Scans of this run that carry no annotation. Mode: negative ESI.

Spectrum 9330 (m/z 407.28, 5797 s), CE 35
strong (>30%): 389.36
medium (5-30%): 343.44
weak (<5%): 329.37

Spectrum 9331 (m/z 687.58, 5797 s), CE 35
strong (>30%): 642.69
medium (5-30%): 581.24 641.97 644.71 670.18
weak (<5%): 419.41 472.06 561.24 672.38 674.01

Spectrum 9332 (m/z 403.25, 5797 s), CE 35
strong (>30%): 339.27 385.34 387.32
medium (5-30%): 201.22 359.36 365.29 372.80 376.16 384.37 397.20

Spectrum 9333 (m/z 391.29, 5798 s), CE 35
strong (>30%): 345.24 373.34
medium (5-30%): 327.43 337.17 346.97 374.33 375.32
weak (<5%): 355.31 371.79 376.31

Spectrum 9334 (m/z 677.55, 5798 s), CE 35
strong (>30%): 431.13 632.19 642.42 660.16 661.13 664.89
medium (5-30%): 488.34 632.89 635.44 654.19

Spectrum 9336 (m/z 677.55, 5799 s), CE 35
strong (>30%): 632.01 634.46 660.18
medium (5-30%): 291.11 487.24 524.49 603.85 642.46 651.71 661.37

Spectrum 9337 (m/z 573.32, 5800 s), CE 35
strong (>30%): 519.53
medium (5-30%): 443.20 527.16 529.18 555.04 555.92 556.59
weak (<5%): 285.29 530.10

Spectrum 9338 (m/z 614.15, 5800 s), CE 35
strong (>30%): 267.30 470.40 501.16 556.40 568.02 570.13 578.33 595.89 596.91 605.16

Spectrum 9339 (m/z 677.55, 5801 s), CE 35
strong (>30%): 271.29 661.24 661.99
medium (5-30%): 352.37 401.00 604.85 611.28 632.96 642.44 673.01

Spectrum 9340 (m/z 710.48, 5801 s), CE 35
strong (>30%): 279.26
medium (5-30%): 280.41 387.46 447.27 457.59 654.59 672.36 691.71 692.44 710.39

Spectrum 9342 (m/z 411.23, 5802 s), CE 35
strong (>30%): 339.33 393.51
medium (5-30%): 281.29 349.52 352.98 357.37 367.26 392.51 395.16
weak (<5%): 390.38

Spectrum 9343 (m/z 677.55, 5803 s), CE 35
strong (>30%): 271.33 410.84 661.26 662.07
medium (5-30%): 394.69 605.90 616.83 633.03 664.30 670.20

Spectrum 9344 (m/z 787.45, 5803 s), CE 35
strong (>30%): 456.26 457.32
medium (5-30%): 454.11 455.36 741.56 748.94 750.82 769.32 770.23 770.89

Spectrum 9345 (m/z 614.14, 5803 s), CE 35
strong (>30%): 318.19 359.40 551.56 578.52 595.47 596.25 597.01 611.55
medium (5-30%): 545.93 598.53

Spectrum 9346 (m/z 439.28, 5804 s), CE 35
strong (>30%): 349.48 367.26 395.44 403.21 421.33 438.98
medium (5-30%): 265.14 269.20 351.49 397.13

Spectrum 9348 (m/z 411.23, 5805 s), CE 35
strong (>30%): 339.27 393.32
medium (5-30%): 281.31 357.34 365.29 367.20 390.28 392.13 411.02
weak (<5%): 375.17

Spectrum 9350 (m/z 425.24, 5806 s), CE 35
strong (>30%): 407.14
medium (5-30%): 327.49 335.37 345.60 353.14 363.44 369.34 371.31 379.28 381.40

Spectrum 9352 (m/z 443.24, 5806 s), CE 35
strong (>30%): 387.47 426.56
medium (5-30%): 284.50 354.44 356.38 388.47 389.46 400.42 401.54 425.56

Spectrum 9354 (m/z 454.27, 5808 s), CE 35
strong (>30%): 408.37
medium (5-30%): 407.60 436.18
weak (<5%): 435.39

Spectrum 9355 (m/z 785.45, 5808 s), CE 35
strong (>30%): 454.22 455.30
medium (5-30%): 749.62 767.29
weak (<5%): 439.16 457.41 720.11 748.02 748.78 768.31

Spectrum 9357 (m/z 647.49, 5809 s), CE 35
strong (>30%): 593.43 601.33 629.22
medium (5-30%): 584.30 600.71 603.37 604.46 609.37 611.71 647.16

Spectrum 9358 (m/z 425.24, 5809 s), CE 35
strong (>30%): 353.53 407.41
medium (5-30%): 331.44 363.43 379.18 380.94 381.69 382.56 389.46 406.60

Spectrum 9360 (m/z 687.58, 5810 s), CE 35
strong (>30%): 641.70
weak (<5%): 669.51 672.70 687.97

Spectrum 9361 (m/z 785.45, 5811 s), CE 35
strong (>30%): 454.28 455.27
medium (5-30%): 748.58 749.40 767.43
weak (<5%): 439.15 440.36 739.09 768.21

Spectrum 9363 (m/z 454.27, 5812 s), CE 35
strong (>30%): 408.34
medium (5-30%): 436.02

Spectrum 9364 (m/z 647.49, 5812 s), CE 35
strong (>30%): 593.41 618.69 629.15 647.13
medium (5-30%): 272.22 473.32 600.22 601.17 624.85 630.12

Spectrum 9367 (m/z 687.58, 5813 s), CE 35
strong (>30%): 641.76
medium (5-30%): 669.35
weak (<5%): 559.48 590.07 670.57 672.34 677.79 678.93

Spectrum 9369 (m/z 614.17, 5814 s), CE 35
strong (>30%): 312.27 368.46 558.26 568.07 595.71
medium (5-30%): 317.91 343.89 358.10 518.77 556.59

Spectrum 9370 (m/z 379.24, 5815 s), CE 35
strong (>30%): 335.34 361.18
medium (5-30%): 292.95 311.09 318.83 321.29 333.18 337.44 356.38 362.35

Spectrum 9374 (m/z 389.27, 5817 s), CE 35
strong (>30%): 371.31
medium (5-30%): 372.37 373.33
weak (<5%): 374.19

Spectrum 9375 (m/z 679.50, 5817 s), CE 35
strong (>30%): 271.25 297.37 410.98 598.48 625.81 632.97 635.55 661.32 671.32 679.89

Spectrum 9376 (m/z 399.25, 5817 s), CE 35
strong (>30%): 363.82 381.21 381.91
medium (5-30%): 325.46 343.42 345.21 355.31
weak (<5%): 327.24 353.01 370.75

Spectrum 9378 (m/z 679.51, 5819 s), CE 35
strong (>30%): 271.39 661.14
medium (5-30%): 514.36 600.32 617.67 633.02 640.73 651.39 664.12 679.57

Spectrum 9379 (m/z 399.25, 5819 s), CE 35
strong (>30%): 381.69
medium (5-30%): 343.45 345.11 355.24 364.01
weak (<5%): 325.40 339.35 353.12 360.75 363.25

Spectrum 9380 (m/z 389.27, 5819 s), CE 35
strong (>30%): 371.30
medium (5-30%): 372.34 373.34
weak (<5%): 374.46

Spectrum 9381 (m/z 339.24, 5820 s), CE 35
strong (>30%): 271.24 321.30
medium (5-30%): 183.01 285.14 294.93 322.10 323.23
weak (<5%): 184.00 245.41 338.97

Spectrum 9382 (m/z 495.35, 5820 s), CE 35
strong (>30%): 431.11
medium (5-30%): 477.19 478.13
weak (<5%): 433.30 449.28 451.11 495.04

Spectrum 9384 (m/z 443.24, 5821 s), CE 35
strong (>30%): 271.28 381.06
medium (5-30%): 349.07 353.38 388.54 389.53 401.50 409.48 427.01 427.65

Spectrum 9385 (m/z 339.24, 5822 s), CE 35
strong (>30%): 271.34 321.27
medium (5-30%): 183.09 285.21 295.15 322.16 323.35 339.26
weak (<5%): 184.09 225.93

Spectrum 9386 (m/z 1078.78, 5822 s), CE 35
strong (>30%): 748.49
medium (5-30%): 908.57 1060.96 1069.96
weak (<5%): 799.26 887.72 1062.65

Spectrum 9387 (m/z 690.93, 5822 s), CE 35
strong (>30%): 644.74 654.66 673.06
medium (5-30%): 398.00 469.58 500.54 600.93 614.62 642.84 662.90

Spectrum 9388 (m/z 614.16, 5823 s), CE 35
strong (>30%): 525.52 578.22 595.43 596.39 613.97
medium (5-30%): 282.31 484.90 508.28 545.37 570.35

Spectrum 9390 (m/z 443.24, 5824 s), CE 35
strong (>30%): 387.44
medium (5-30%): 269.32 335.48 337.13 353.42 388.90 407.17 407.80 424.76 425.40

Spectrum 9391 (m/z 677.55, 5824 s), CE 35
strong (>30%): 347.01 395.17 503.57 630.78 634.68 657.77 660.17 668.34 677.89
medium (5-30%): 609.48

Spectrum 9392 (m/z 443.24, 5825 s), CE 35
strong (>30%): 271.35 349.28 381.15 427.19
medium (5-30%): 353.32 388.47 390.30 399.17 401.60 409.47

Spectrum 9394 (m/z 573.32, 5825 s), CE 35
strong (>30%): 519.49 529.04
medium (5-30%): 442.96 527.42 554.96 555.69
weak (<5%): 343.12 535.17 537.63 541.71

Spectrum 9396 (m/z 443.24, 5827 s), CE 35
strong (>30%): 353.36 387.35 407.31
medium (5-30%): 277.39 355.40 389.44 391.27 399.27 424.50 425.30

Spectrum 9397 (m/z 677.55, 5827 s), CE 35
strong (>30%): 659.35 677.60
medium (5-30%): 410.28 557.76 590.96 593.12 612.99 615.69 631.15 634.21

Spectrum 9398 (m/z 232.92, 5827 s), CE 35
strong (>30%): 214.92

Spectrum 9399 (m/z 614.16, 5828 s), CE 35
strong (>30%): 488.27 567.51 571.24 593.02 595.19 596.31 614.48
medium (5-30%): 515.57 565.56 568.57

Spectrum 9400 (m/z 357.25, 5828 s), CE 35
strong (>30%): 339.32
medium (5-30%): 215.13 271.05 285.32 341.38
weak (<5%): 213.12 229.09 243.23 301.46 323.42

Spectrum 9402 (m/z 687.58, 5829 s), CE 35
strong (>30%): 641.98 642.79
medium (5-30%): 581.21 669.13
weak (<5%): 364.44 585.17 620.62 655.64 670.30 679.19

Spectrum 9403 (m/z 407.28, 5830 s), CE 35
strong (>30%): 389.36
weak (<5%): 329.34 343.41

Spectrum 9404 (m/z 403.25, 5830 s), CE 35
strong (>30%): 339.21 384.66 385.42 387.38
medium (5-30%): 285.37 345.04 356.90 359.42 366.74 369.45

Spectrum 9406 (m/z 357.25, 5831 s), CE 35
strong (>30%): 339.29
medium (5-30%): 215.07 341.15
weak (<5%): 187.01 229.17 257.18 271.30 285.15 297.25 310.76

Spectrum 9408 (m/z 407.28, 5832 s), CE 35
strong (>30%): 389.36
weak (<5%): 343.37

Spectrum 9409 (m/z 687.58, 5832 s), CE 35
strong (>30%): 642.69
medium (5-30%): 581.07 627.43 641.73 670.23
weak (<5%): 548.67 623.84 643.33 652.67 671.16

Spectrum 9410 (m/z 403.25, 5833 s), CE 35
strong (>30%): 339.30 385.15 387.34
medium (5-30%): 134.92 341.26 345.14 357.20 367.32 381.08 387.95

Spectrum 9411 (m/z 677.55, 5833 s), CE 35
strong (>30%): 347.93 632.23 632.88 660.28
medium (5-30%): 616.67 617.30 636.35 641.83 669.54 670.92

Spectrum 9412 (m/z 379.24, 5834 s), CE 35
strong (>30%): 311.04 361.07
medium (5-30%): 233.18 281.28 306.86 321.47 333.03 335.44 341.24 362.98

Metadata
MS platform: LTQ-FT (Thermo Fisher Scientific)
Sample: a blank or control run
Title: LC-MS analysis of parsley
Accession: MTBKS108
